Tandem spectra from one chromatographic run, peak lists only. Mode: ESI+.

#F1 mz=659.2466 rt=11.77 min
61.993, 97
103.050, 81
111.063, 64
124.072, 81
175.093, 68
184.066, 67
200.079, 64
213.033, 84
265.109, 65
295.204, 98
296.113, 65
301.130, 72
301.315, 85
308.141, 67
313.128, 82
315.172, 81
320.142, 69
345.180, 95
351.184, 85
359.054, 84
359.238, 72
362.705, 75
378.918, 68
441.169, 76
449.226, 69
463.224, 68
481.231, 72
482.239, 67
490.243, 72
539.975, 76
601.506, 69
616.137, 94
617.361, 84
622.126, 78
655.828, 84
659.246, 999

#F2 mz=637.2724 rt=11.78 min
141.061, 20
147.109, 160
148.116, 24
151.004, 25
163.007, 55
189.152, 22
215.129, 26
227.033, 53
239.034, 118
240.034, 27
260.976, 30
261.036, 23
291.689, 27
295.098, 50
313.107, 28
337.008, 433
338.007, 72
351.148, 25
393.067, 394
393.114, 21
394.071, 118
413.036, 26
415.044, 32
431.119, 27
469.095, 130
470.100, 25
525.154, 513
526.157, 135
528.695, 22
581.213, 999
582.215, 387
582.303, 34
583.216, 96
637.274, 288

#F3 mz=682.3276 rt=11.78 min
80.871, 114
147.111, 112
161.121, 124
173.020, 124
198.075, 126
198.958, 114
239.041, 158
241.856, 150
262.103, 122
301.257, 179
306.031, 122
310.803, 112
312.273, 110
327.183, 107
334.860, 139
338.011, 156
344.790, 112
346.183, 133
353.807, 118
393.062, 183
394.071, 225
469.030, 143
510.544, 124
525.151, 318
526.158, 360
527.162, 118
529.321, 112
540.594, 120
560.956, 124
581.216, 938
582.218, 462
583.208, 211
637.272, 999
638.276, 354
638.351, 124
639.278, 116

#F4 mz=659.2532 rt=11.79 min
52.953, 102
131.076, 102
147.072, 85
148.113, 75
187.051, 88
197.212, 79
207.046, 83
245.935, 86
249.935, 80
264.254, 75
265.095, 85
292.872, 102
299.123, 89
301.224, 75
310.155, 89
311.147, 75
322.161, 77
324.155, 188
325.958, 95
341.168, 88
359.170, 73
366.161, 96
383.096, 75
410.964, 89
417.692, 86
428.206, 105
439.267, 82
471.239, 82
510.796, 91
520.237, 89
556.230, 121
565.201, 75
577.469, 75
583.226, 77
595.210, 80
659.253, 999

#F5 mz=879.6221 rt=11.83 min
133.099, 29
136.076, 21
141.091, 20
144.072, 26
173.125, 20
206.990, 20
213.045, 22
213.080, 23
223.157, 23
236.057, 28
240.095, 20
249.271, 26
256.125, 20
278.145, 23
314.127, 23
316.195, 22
321.202, 23
388.239, 21
395.451, 25
508.959, 25
510.746, 23
516.462, 20
542.898, 22
554.759, 22
576.271, 24
604.666, 21
625.320, 25
626.364, 23
641.035, 26
655.123, 20
660.318, 23
692.022, 20
778.517, 22
816.989, 20
839.120, 25
879.624, 999

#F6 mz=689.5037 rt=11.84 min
148.033, 20
159.091, 24
183.088, 21
209.097, 19
221.030, 19
224.877, 18
225.059, 23
228.096, 25
230.139, 22
257.160, 23
283.126, 18
310.127, 22
330.236, 23
333.259, 17
352.190, 18
365.128, 19
379.151, 18
395.214, 19
413.714, 18
416.772, 18
457.818, 19
460.211, 18
475.279, 24
491.131, 18
497.288, 19
532.183, 27
599.272, 18
614.028, 19
661.780, 22
667.448, 22
685.641, 19
685.933, 23
687.569, 20
687.616, 19
687.913, 19
689.505, 999

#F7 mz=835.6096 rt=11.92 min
111.118, 25
136.080, 21
158.961, 31
159.096, 22
184.074, 73
201.128, 20
208.009, 32
208.101, 19
240.130, 20
258.255, 21
284.141, 22
286.139, 20
316.794, 20
341.302, 20
349.258, 22
354.157, 22
357.208, 20
366.111, 19
394.114, 22
399.186, 23
463.097, 20
514.454, 25
562.222, 22
566.283, 19
571.769, 19
611.311, 19
655.316, 20
724.972, 23
750.341, 19
764.455, 19
773.507, 30
810.062, 20
821.986, 21
826.946, 26
833.569, 19
835.608, 999

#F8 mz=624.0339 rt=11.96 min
331.953, 25
351.958, 21
393.969, 38
413.979, 25
415.972, 26
455.987, 30
475.992, 31
477.988, 62
540.005, 146
541.010, 20
558.016, 50
622.029, 999

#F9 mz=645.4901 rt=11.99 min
71.917, 25
115.965, 57
121.069, 20
123.118, 24
134.981, 22
137.096, 21
142.013, 20
167.033, 20
179.944, 21
195.925, 31
197.912, 33
213.930, 39
226.945, 21
229.196, 22
233.930, 23
234.152, 23
236.947, 48
245.196, 22
254.961, 37
255.198, 22
310.829, 21
328.188, 29
338.181, 24
347.192, 23
356.270, 20
365.020, 24
512.282, 25
527.679, 24
541.099, 25
562.058, 25
575.073, 21
625.901, 26
633.168, 21
642.455, 23
643.372, 24
645.490, 999

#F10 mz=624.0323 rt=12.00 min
331.954, 24
393.970, 38
413.975, 20
415.971, 30
455.988, 22
475.993, 44
477.988, 51
540.005, 118
541.008, 30
558.015, 54
622.029, 999
624.034, 25

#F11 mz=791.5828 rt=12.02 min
55.893, 19
109.852, 20
110.069, 20
125.002, 41
131.070, 22
132.080, 20
133.087, 20
136.076, 35
173.096, 21
177.111, 19
184.072, 264
185.076, 49
185.097, 19
231.129, 23
240.137, 20
252.938, 20
265.256, 25
272.167, 19
286.869, 21
331.061, 20
339.296, 21
341.306, 29
369.354, 19
391.156, 24
439.118, 19
466.662, 20
478.324, 19
506.369, 20
554.790, 26
588.656, 19
605.561, 40
633.217, 20
723.501, 28
744.411, 21
788.655, 21
791.583, 999

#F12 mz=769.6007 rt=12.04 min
117.086, 97
121.066, 82
123.113, 76
131.068, 92
141.164, 82
163.128, 92
165.165, 84
166.058, 82
169.198, 72
174.060, 85
184.072, 999
185.072, 122
200.014, 75
209.106, 80
213.221, 127
217.133, 77
227.068, 77
227.119, 86
235.154, 81
245.028, 77
248.924, 75
256.052, 73
257.250, 101
276.140, 75
294.791, 85
322.191, 80
329.313, 82
385.168, 79
468.738, 88
485.327, 80
499.486, 94
522.891, 82
554.202, 73
575.506, 77
584.790, 77
677.074, 75

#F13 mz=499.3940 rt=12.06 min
117.097, 39
133.087, 32
144.072, 42
170.045, 33
173.973, 37
174.942, 32
184.071, 28
186.091, 28
196.884, 28
198.827, 39
202.870, 38
207.239, 39
212.770, 32
222.131, 31
238.955, 31
250.778, 38
256.068, 30
285.954, 31
328.988, 38
333.187, 46
335.000, 32
359.100, 40
359.285, 34
359.915, 38
368.881, 31
375.049, 30
375.230, 30
397.174, 28
397.289, 30
439.997, 29
441.223, 34
441.299, 42
465.239, 34
494.757, 42
497.269, 87
499.395, 999

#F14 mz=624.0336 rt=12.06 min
331.952, 24
393.970, 34
413.977, 29
455.987, 32
475.993, 25
477.988, 59
540.005, 165
541.009, 23
558.014, 55
622.029, 999
624.033, 34

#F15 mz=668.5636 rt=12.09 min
90.977, 35
124.000, 46
125.131, 35
159.977, 37
184.887, 34
213.231, 35
257.245, 70
258.250, 38
268.113, 43
269.932, 36
291.940, 40
298.835, 48
315.290, 41
321.211, 38
336.151, 38
344.896, 42
369.362, 38
377.212, 35
391.970, 39
403.219, 46
413.977, 35
415.984, 42
457.999, 39
459.676, 39
475.991, 52
477.987, 88
539.999, 137
550.729, 35
558.014, 77
572.354, 40
604.543, 36
622.027, 999
622.102, 58
623.032, 186
624.027, 74
626.458, 35

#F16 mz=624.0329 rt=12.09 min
331.953, 22
393.970, 40
413.975, 26
415.970, 22
455.986, 31
475.992, 43
477.988, 58
540.004, 158
558.015, 59
622.029, 999
624.033, 22

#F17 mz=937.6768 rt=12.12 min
110.073, 87
116.071, 41
117.097, 55
120.077, 67
132.078, 44
135.090, 36
146.980, 42
148.980, 42
162.958, 41
167.980, 41
177.118, 40
182.991, 38
183.147, 38
184.071, 67
213.106, 39
214.236, 38
239.115, 39
270.144, 37
285.141, 37
286.303, 48
287.177, 44
333.162, 45
359.945, 37
363.984, 41
367.138, 50
372.244, 65
552.513, 36
582.835, 40
637.833, 39
781.670, 45
804.115, 48
872.369, 41
873.120, 40
887.464, 45
934.522, 37
937.677, 999

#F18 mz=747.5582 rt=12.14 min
49.908, 26
98.984, 31
104.055, 25
109.101, 26
136.069, 23
138.054, 21
143.064, 27
171.119, 21
183.112, 23
184.074, 193
185.079, 40
191.873, 25
211.941, 31
237.081, 24
257.250, 22
285.271, 26
295.675, 29
313.854, 24
329.244, 21
332.324, 27
352.815, 36
395.204, 26
448.250, 22
448.970, 21
449.362, 25
493.295, 38
498.243, 25
531.201, 22
603.556, 23
605.552, 29
606.547, 28
607.555, 21
649.113, 21
740.128, 24
742.325, 22
747.558, 999

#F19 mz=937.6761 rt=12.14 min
115.052, 47
117.093, 44
120.080, 44
133.084, 42
149.130, 37
165.163, 44
166.061, 44
169.022, 47
185.092, 39
199.175, 43
206.059, 43
215.084, 44
257.253, 43
306.969, 39
308.932, 37
328.239, 39
341.243, 56
387.974, 39
406.811, 42
455.238, 38
481.276, 39
485.183, 57
502.351, 42
603.522, 41
638.144, 50
638.325, 50
713.357, 60
713.426, 44
716.966, 38
720.185, 41
757.474, 38
781.548, 40
791.684, 44
813.397, 41
894.483, 37
937.679, 999

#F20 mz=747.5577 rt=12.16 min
55.034, 19
101.122, 19
121.099, 18
133.099, 17
136.108, 20
137.131, 22
151.982, 17
156.174, 20
159.111, 17
170.208, 20
170.992, 19
173.081, 18
176.138, 18
182.008, 18
184.072, 163
185.072, 59
209.949, 17
272.125, 20
352.263, 17
425.288, 19
459.154, 24
470.324, 19
519.261, 22
560.522, 20
561.494, 36
597.982, 20
605.169, 20
605.552, 24
606.551, 35
607.551, 20
712.423, 20
736.388, 22
745.155, 17
745.230, 21
745.595, 20
747.558, 999

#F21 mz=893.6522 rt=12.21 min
98.057, 24
141.064, 20
143.114, 18
153.064, 23
158.963, 22
159.091, 18
161.131, 20
162.132, 21
169.196, 19
171.117, 23
199.178, 19
203.111, 22
208.005, 19
233.171, 23
249.256, 21
262.100, 19
289.051, 20
292.138, 20
301.115, 19
306.983, 19
326.175, 20
331.162, 18
369.343, 18
397.920, 19
411.226, 21
437.225, 19
485.757, 19
516.299, 18
522.355, 23
565.579, 22
596.375, 19
668.454, 22
756.562, 24
775.298, 19
890.778, 27
893.652, 999

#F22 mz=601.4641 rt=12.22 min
110.029, 18
125.035, 18
137.096, 23
140.077, 18
142.990, 23
173.994, 21
184.885, 23
200.862, 19
210.935, 17
211.967, 19
226.000, 16
258.920, 20
264.270, 20
290.127, 25
294.900, 17
313.931, 17
315.187, 25
326.257, 19
331.206, 28
338.996, 25
353.189, 20
388.746, 26
443.122, 20
463.799, 16
481.263, 16
486.699, 22
519.261, 17
522.659, 18
527.333, 19
543.995, 22
557.979, 17
558.360, 23
574.234, 26
577.641, 17
599.043, 20
601.465, 999

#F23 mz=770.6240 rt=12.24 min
110.916, 41
111.121, 42
113.135, 45
125.087, 49
133.082, 44
136.072, 38
164.924, 47
175.129, 50
184.071, 999
185.071, 129
185.168, 39
186.073, 73
226.152, 50
227.901, 45
243.944, 41
252.973, 39
257.253, 72
275.179, 37
278.716, 49
301.269, 118
302.269, 56
342.066, 64
346.777, 39
359.318, 76
412.136, 43
416.157, 40
429.370, 42
441.256, 57
463.332, 39
532.249, 39
585.158, 39
587.300, 44
654.438, 46
696.218, 49
734.344, 45
770.622, 95

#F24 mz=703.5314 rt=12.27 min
90.123, 27
104.104, 26
107.061, 26
113.993, 28
124.057, 41
126.067, 33
141.970, 25
144.934, 27
146.896, 31
159.990, 37
170.001, 27
171.898, 37
181.010, 25
184.073, 964
185.078, 35
185.994, 25
200.037, 28
200.130, 27
263.137, 31
280.117, 27
281.108, 29
308.154, 28
320.200, 38
338.191, 91
340.201, 26
359.206, 28
371.195, 27
375.227, 30
378.673, 34
379.781, 40
403.315, 30
478.455, 32
481.299, 25
497.219, 28
685.044, 26
703.531, 999

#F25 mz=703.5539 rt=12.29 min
97.106, 19
109.985, 22
111.963, 18
111.985, 17
114.974, 16
125.004, 19
133.089, 18
136.064, 17
141.977, 18
151.984, 17
156.022, 18
165.094, 26
171.019, 20
174.000, 17
184.018, 30
184.078, 528
185.079, 47
188.020, 33
194.125, 17
210.126, 27
253.118, 17
282.287, 22
287.882, 20
295.309, 19
338.197, 34
339.213, 24
343.193, 17
359.221, 32
450.262, 17
546.803, 18
563.552, 19
610.619, 18
655.261, 20
658.502, 23
663.049, 19
703.553, 999

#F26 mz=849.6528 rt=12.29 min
120.088, 46
128.155, 23
132.100, 26
133.089, 22
153.146, 26
168.073, 23
173.131, 23
184.182, 23
185.174, 22
188.079, 26
199.148, 28
201.130, 24
213.227, 25
259.130, 22
285.227, 24
287.073, 24
309.287, 24
318.094, 25
334.204, 22
355.224, 28
361.060, 22
418.181, 24
425.415, 22
428.233, 33
596.321, 24
612.866, 23
662.635, 22
715.473, 22
729.488, 26
740.433, 24
747.427, 28
750.256, 24
783.487, 24
809.472, 24
829.542, 31
849.653, 999

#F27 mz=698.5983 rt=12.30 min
111.115, 71
117.092, 91
125.003, 126
127.153, 146
131.108, 94
166.066, 76
177.118, 95
184.080, 999
197.228, 77
201.125, 77
213.229, 91
222.041, 74
257.256, 262
259.024, 78
285.288, 98
313.206, 83
315.298, 175
315.334, 74
315.956, 81
321.250, 100
330.735, 78
337.213, 101
339.209, 73
350.281, 76
373.358, 105
443.249, 71
451.997, 97
506.359, 76
612.418, 73
640.487, 144
650.502, 71
681.556, 80
682.596, 73
695.423, 77
695.642, 84
698.591, 70

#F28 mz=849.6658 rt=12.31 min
129.102, 19
170.211, 19
176.144, 17
178.149, 18
183.156, 19
184.084, 25
187.146, 17
197.130, 17
221.157, 21
257.264, 36
309.213, 17
313.168, 17
324.086, 21
329.314, 17
353.945, 17
411.289, 20
453.268, 17
459.319, 18
464.287, 17
485.254, 17
488.785, 19
500.252, 20
502.365, 17
504.362, 23
519.286, 17
524.772, 17
540.161, 17
549.352, 25
621.284, 17
655.083, 23
671.857, 18
775.351, 17
810.898, 20
813.334, 18
847.705, 17
849.667, 999

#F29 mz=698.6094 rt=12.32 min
89.060, 81
97.107, 83
111.128, 81
114.144, 85
117.095, 159
120.088, 80
131.115, 137
133.094, 75
147.108, 103
170.205, 88
174.964, 77
175.106, 80
177.118, 259
184.081, 999
184.895, 76
197.236, 76
213.233, 164
217.843, 103
219.168, 77
233.190, 137
257.259, 321
285.289, 75
313.932, 85
315.302, 236
354.215, 93
373.347, 132
417.111, 85
431.386, 92
439.264, 85
497.295, 108
505.843, 77
515.975, 89
545.223, 91
567.380, 73
581.017, 81
698.617, 177

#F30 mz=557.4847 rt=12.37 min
107.976, 51
138.117, 60
140.101, 51
163.028, 66
184.911, 46
185.068, 45
197.236, 50
213.032, 65
215.141, 56
217.084, 69
227.067, 74
230.211, 60
233.179, 49
242.867, 74
263.073, 50
272.966, 51
283.275, 51
284.834, 53
299.952, 68
323.916, 50
334.819, 49
371.326, 74
393.052, 50
413.312, 49
421.369, 47
429.413, 45
449.283, 78
456.207, 55
465.227, 69
466.699, 63
519.379, 66
528.168, 71
540.067, 80
555.335, 53
555.518, 50
557.487, 999

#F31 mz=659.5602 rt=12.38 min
107.973, 55
162.919, 44
176.140, 61
184.906, 96
185.095, 57
200.024, 45
202.008, 72
231.083, 55
239.164, 52
244.108, 50
251.124, 49
255.153, 56
264.290, 65
269.185, 57
280.292, 48
309.162, 49
314.212, 46
348.880, 46
363.212, 45
375.752, 49
397.819, 50
398.295, 63
413.146, 81
420.879, 44
425.271, 45
433.430, 56
483.812, 45
494.257, 45
509.395, 56
558.868, 46
593.996, 57
613.273, 60
615.890, 46
651.877, 49
654.468, 53
659.564, 999

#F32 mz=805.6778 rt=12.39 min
97.073, 19
97.114, 20
125.011, 31
127.106, 18
129.113, 22
131.076, 22
146.998, 37
152.070, 23
159.107, 29
184.090, 158
222.165, 18
252.035, 20
266.021, 19
266.053, 22
315.207, 23
323.190, 19
337.216, 25
355.067, 25
379.027, 22
385.313, 22
431.988, 25
478.375, 19
506.835, 20
570.338, 20
577.596, 22
603.597, 35
605.607, 22
624.550, 19
625.251, 18
625.572, 18
644.932, 24
664.634, 21
689.060, 21
740.498, 21
749.580, 46
805.675, 999

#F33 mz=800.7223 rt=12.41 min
103.088, 85
125.010, 89
127.164, 85
141.177, 112
143.909, 90
146.994, 88
169.209, 109
170.214, 78
177.131, 138
181.123, 80
184.091, 999
185.099, 86
186.093, 77
213.244, 116
214.243, 122
219.143, 81
242.274, 84
251.217, 140
257.270, 146
257.833, 85
258.274, 134
261.019, 86
262.264, 89
264.128, 78
284.020, 115
285.304, 85
301.304, 240
306.946, 92
382.806, 93
402.113, 80
468.871, 78
618.356, 88
685.432, 95
688.506, 84
798.611, 109
800.718, 184

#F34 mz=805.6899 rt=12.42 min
100.120, 16
119.100, 21
123.138, 17
129.118, 16
138.072, 16
146.998, 47
158.986, 18
159.154, 16
184.095, 110
190.117, 16
195.100, 16
228.207, 24
240.907, 16
254.002, 15
280.286, 16
282.029, 23
284.025, 19
291.298, 16
369.395, 17
377.822, 16
384.736, 15
398.980, 17
408.651, 19
465.286, 18
468.327, 16
490.581, 23
521.314, 18
541.324, 16
603.597, 21
614.254, 22
625.583, 26
626.594, 28
638.834, 16
719.466, 18
763.727, 16
805.689, 999

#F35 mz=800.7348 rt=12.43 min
97.112, 146
100.086, 146
113.077, 224
117.105, 481
127.161, 238
129.110, 151
133.105, 155
135.114, 153
169.213, 351
174.970, 155
175.150, 328
180.920, 170
184.093, 999
185.095, 165
197.249, 203
201.169, 148
213.246, 243
241.275, 252
257.275, 252
258.280, 158
285.845, 148
286.307, 224
291.244, 153
295.213, 163
301.306, 403
329.341, 167
359.354, 243
413.957, 155
460.244, 148
466.483, 160
475.474, 184
650.458, 184
658.692, 193
696.956, 172
798.073, 155
798.657, 148

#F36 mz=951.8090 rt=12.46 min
120.014, 35
131.066, 38
146.999, 67
169.211, 34
181.123, 41
182.922, 40
184.095, 94
254.185, 47
290.284, 40
311.008, 36
393.950, 37
437.241, 38
469.257, 35
476.893, 43
525.363, 34
542.542, 35
549.748, 37
552.300, 35
565.842, 34
595.370, 34
608.519, 45
617.546, 36
629.230, 35
647.416, 36
665.758, 34
721.581, 39
722.307, 36
747.098, 34
764.928, 42
782.664, 63
810.705, 34
851.982, 38
855.862, 36
882.587, 35
884.437, 39
951.810, 999

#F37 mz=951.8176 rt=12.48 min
117.104, 39
157.135, 40
159.097, 49
184.099, 51
199.167, 40
199.209, 45
239.189, 42
241.275, 46
247.960, 39
249.144, 42
258.285, 42
264.143, 42
285.037, 51
292.128, 38
306.018, 39
314.046, 50
336.264, 46
449.234, 45
474.724, 39
499.258, 42
502.385, 73
508.369, 42
558.390, 43
589.389, 49
589.616, 42
623.652, 44
707.398, 39
781.589, 40
783.668, 44
795.483, 39
807.668, 39
808.693, 49
818.984, 46
838.303, 46
870.176, 42
951.820, 999

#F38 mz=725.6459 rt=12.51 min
147.000, 257
158.978, 97
162.119, 106
164.138, 97
174.153, 100
184.096, 892
185.104, 90
202.134, 137
210.131, 93
216.007, 93
283.313, 93
301.315, 95
321.729, 116
330.929, 90
337.317, 185
339.328, 181
348.107, 99
350.317, 113
368.725, 113
371.122, 102
416.912, 90
503.578, 92
520.564, 136
542.560, 999
542.640, 123
543.559, 305
544.568, 219
633.503, 115
666.563, 677
667.568, 224
668.122, 90
668.576, 183
669.690, 100
690.144, 95
722.636, 104
725.646, 351

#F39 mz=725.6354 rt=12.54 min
95.094, 47
138.072, 46
147.000, 249
162.157, 45
164.031, 45
164.934, 45
168.060, 46
184.092, 631
184.132, 71
185.095, 107
185.118, 65
241.249, 52
262.879, 50
281.215, 59
281.302, 60
299.281, 49
339.667, 45
355.364, 46
371.281, 47
402.310, 46
475.391, 47
502.547, 67
502.585, 46
520.573, 92
521.556, 73
539.406, 49
542.549, 912
542.623, 84
543.551, 340
544.558, 81
631.753, 48
666.555, 999
667.556, 331
668.556, 60
691.393, 46
725.633, 803

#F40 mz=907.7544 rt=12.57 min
118.109, 39
133.100, 39
141.173, 38
176.118, 35
184.094, 66
238.189, 35
259.272, 34
304.000, 31
306.010, 69
306.041, 51
307.010, 54
375.964, 31
376.955, 34
379.991, 34
386.142, 38
399.975, 35
439.181, 32
487.321, 32
498.318, 39
499.775, 35
519.193, 42
524.297, 31
542.306, 32
558.465, 35
579.221, 35
603.463, 32
603.600, 34
604.230, 31
766.311, 39
784.402, 50
784.461, 37
816.354, 33
817.666, 34
862.500, 31
896.235, 40
907.758, 999

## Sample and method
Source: Homo sapiens
MS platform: maXis
Sample: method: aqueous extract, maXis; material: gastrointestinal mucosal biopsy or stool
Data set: Human dataset
MassIVE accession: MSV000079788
